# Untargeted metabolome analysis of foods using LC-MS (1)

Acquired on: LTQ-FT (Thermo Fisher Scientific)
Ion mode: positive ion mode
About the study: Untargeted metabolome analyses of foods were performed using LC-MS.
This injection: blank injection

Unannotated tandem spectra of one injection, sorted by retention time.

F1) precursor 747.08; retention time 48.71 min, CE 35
strong (>30%): 649.09 638.03

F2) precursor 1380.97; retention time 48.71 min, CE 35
strong (>30%): 1062.61 613.29

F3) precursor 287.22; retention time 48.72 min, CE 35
strong (>30%): 268.80 198.93
medium (5-30%): 270.32 269.44 224.08 216.95

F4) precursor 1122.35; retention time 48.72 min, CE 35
strong (>30%): 990.10 891.23 778.01
medium (5-30%): 889.82 878.05 745.85 709.43 685.03

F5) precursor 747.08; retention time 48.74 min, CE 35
strong (>30%): 728.98 711.59 294.19
medium (5-30%): 725.86

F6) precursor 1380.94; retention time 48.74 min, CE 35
strong (>30%): 1306.25 1107.23 958.72 563.15

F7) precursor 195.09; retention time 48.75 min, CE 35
strong (>30%): 137.87 132.93
medium (5-30%): 177.29 167.07 163.23 153.95 109.93 107.22 89.00
weak (<5%): 134.50

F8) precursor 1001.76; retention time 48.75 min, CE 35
strong (>30%): 956.73 503.38 294.39

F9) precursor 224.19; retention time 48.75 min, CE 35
strong (>30%): 207.10 182.93
medium (5-30%): 204.05 200.67 196.07
weak (<5%): 177.76 172.49 154.10

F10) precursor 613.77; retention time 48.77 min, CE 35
strong (>30%): 596.43
medium (5-30%): 568.21 458.95 403.13 197.30

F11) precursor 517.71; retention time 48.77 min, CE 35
strong (>30%): 473.62 387.94
medium (5-30%): 500.99

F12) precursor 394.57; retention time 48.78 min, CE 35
strong (>30%): 376.96 367.29 349.16 344.93 341.33 327.15 221.47 168.61
medium (5-30%): 351.44 264.95

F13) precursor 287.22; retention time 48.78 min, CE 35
strong (>30%): 280.58 269.37 245.98
medium (5-30%): 287.25

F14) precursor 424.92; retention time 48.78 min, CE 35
strong (>30%): 407.04 396.35 393.20 383.61 368.09 269.36 183.26 172.93 150.27 109.57

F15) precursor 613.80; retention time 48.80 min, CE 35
strong (>30%): 512.38

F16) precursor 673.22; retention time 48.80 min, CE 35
strong (>30%): 662.32 655.12 408.79

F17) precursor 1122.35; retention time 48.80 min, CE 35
strong (>30%): 1035.60 990.87 990.16 891.21 761.78 756.52
medium (5-30%): 1066.52 1060.04 878.19 624.37

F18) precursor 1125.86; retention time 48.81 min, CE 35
strong (>30%): 431.24

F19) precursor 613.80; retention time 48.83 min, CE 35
strong (>30%): 596.21 553.51 388.11
medium (5-30%): 613.93 594.45 574.90 487.20 461.97

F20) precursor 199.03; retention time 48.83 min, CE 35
strong (>30%): 181.00 175.81 157.93 134.95 110.92 97.12
medium (5-30%): 173.16 162.55 141.87 110.24

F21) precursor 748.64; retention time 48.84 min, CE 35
strong (>30%): 731.01 712.79

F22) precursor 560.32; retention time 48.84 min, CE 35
strong (>30%): 542.90 541.99 533.21 523.89 467.28 177.00
medium (5-30%): 516.65 498.54 429.08 179.38

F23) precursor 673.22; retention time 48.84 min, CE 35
strong (>30%): 664.66 655.21 637.07 627.87 263.51

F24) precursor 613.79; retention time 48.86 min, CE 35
strong (>30%): 560.53 517.33 473.21 280.72 217.09

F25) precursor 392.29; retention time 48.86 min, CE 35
strong (>30%): 374.23 325.31 279.88 166.90 149.05
medium (5-30%): 343.16 271.23 261.20 199.98 167.76

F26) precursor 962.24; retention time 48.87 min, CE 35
strong (>30%): 693.24

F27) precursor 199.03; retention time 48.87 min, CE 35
strong (>30%): 181.08 158.00
medium (5-30%): 170.84 157.11 137.00 134.79 120.80 107.06 96.80 93.01

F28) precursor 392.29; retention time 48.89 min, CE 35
strong (>30%): 375.31 347.64 323.33 307.26 279.20 261.91 167.80 153.32 150.02 148.79

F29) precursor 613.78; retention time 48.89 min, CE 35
strong (>30%): 604.62 583.08 564.96 452.23 417.31
medium (5-30%): 455.06 333.76

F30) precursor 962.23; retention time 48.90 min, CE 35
strong (>30%): 839.51 593.14

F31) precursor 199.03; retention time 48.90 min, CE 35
strong (>30%): 181.22 158.03
medium (5-30%): 120.82 114.91 111.11 97.86 97.03 82.95 81.10 66.89

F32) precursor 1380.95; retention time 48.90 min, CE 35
strong (>30%): 1300.48 1119.84

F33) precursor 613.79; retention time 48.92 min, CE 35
strong (>30%): 604.40 595.17 577.02 339.24
medium (5-30%): 596.41

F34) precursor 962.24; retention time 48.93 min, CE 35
strong (>30%): 940.74
medium (5-30%): 307.93

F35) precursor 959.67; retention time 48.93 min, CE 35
strong (>30%): 855.99 720.79 495.91

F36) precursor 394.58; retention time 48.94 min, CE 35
strong (>30%): 379.60 377.25 376.41 372.20 349.06 323.34 270.96 220.86 211.15 187.34

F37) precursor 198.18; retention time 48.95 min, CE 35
strong (>30%): 180.18 177.30 163.06 156.87 110.95 109.22 106.94 82.94 81.02 68.95

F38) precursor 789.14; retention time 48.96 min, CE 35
strong (>30%): 649.74
medium (5-30%): 665.96

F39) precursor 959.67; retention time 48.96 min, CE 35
strong (>30%): 740.54 412.92 397.62

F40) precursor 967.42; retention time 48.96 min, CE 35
strong (>30%): 946.43 914.03
medium (5-30%): 577.02

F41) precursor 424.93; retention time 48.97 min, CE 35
strong (>30%): 407.41 406.73 404.15 375.57 365.40 235.07
medium (5-30%): 389.14 388.47 379.46 366.39

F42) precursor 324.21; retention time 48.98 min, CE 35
strong (>30%): 268.23

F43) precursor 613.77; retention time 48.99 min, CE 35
strong (>30%): 578.97 457.02 439.51 415.31 308.98

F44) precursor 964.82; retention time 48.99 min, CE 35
strong (>30%): 948.14 938.53 909.62 792.56
medium (5-30%): 806.80

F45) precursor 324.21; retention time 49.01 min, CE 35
strong (>30%): 268.21

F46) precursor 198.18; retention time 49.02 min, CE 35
strong (>30%): 163.18 138.11 125.18 120.85 111.04 106.94 96.73 94.91 83.01 80.94

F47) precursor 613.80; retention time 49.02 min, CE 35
strong (>30%): 577.81 415.16 383.46 264.97 168.85
medium (5-30%): 556.11

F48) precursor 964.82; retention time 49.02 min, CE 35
strong (>30%): 942.18
medium (5-30%): 946.90 936.46 900.74 890.65 809.50 432.34
weak (<5%): 630.03

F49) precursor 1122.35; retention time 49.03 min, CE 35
strong (>30%): 1122.15 990.83 990.15 890.09 778.07
medium (5-30%): 969.97 963.33 879.21 372.09

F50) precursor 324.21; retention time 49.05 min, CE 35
strong (>30%): 268.17
weak (<5%): 212.18

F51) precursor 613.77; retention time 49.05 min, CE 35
strong (>30%): 567.89 457.72
medium (5-30%): 291.32 272.39

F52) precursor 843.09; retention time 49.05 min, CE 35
strong (>30%): 824.92 607.63 272.95

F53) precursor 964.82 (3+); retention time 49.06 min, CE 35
strong (>30%): 1997.64 1996.66 1995.47 1986.44 1984.37 1982.38 1978.47 1967.39 1966.03 1961.30

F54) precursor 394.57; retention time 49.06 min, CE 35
strong (>30%): 377.52 376.85 370.63 348.36 333.29 183.03
medium (5-30%): 344.95 280.91 257.25 253.06

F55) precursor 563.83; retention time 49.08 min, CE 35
strong (>30%): 546.12 528.10 457.10 429.87 403.60

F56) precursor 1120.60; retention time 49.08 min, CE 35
strong (>30%): 1098.39 1048.22 636.15
medium (5-30%): 1102.85 1102.06 1008.45 878.23

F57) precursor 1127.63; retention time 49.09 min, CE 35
strong (>30%): 933.00 606.68

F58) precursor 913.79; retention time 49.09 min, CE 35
strong (>30%): 913.70

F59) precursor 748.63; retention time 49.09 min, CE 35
strong (>30%): 714.02 629.95
medium (5-30%): 730.23 512.11 503.89

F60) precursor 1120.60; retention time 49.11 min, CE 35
strong (>30%): 1040.33 990.16
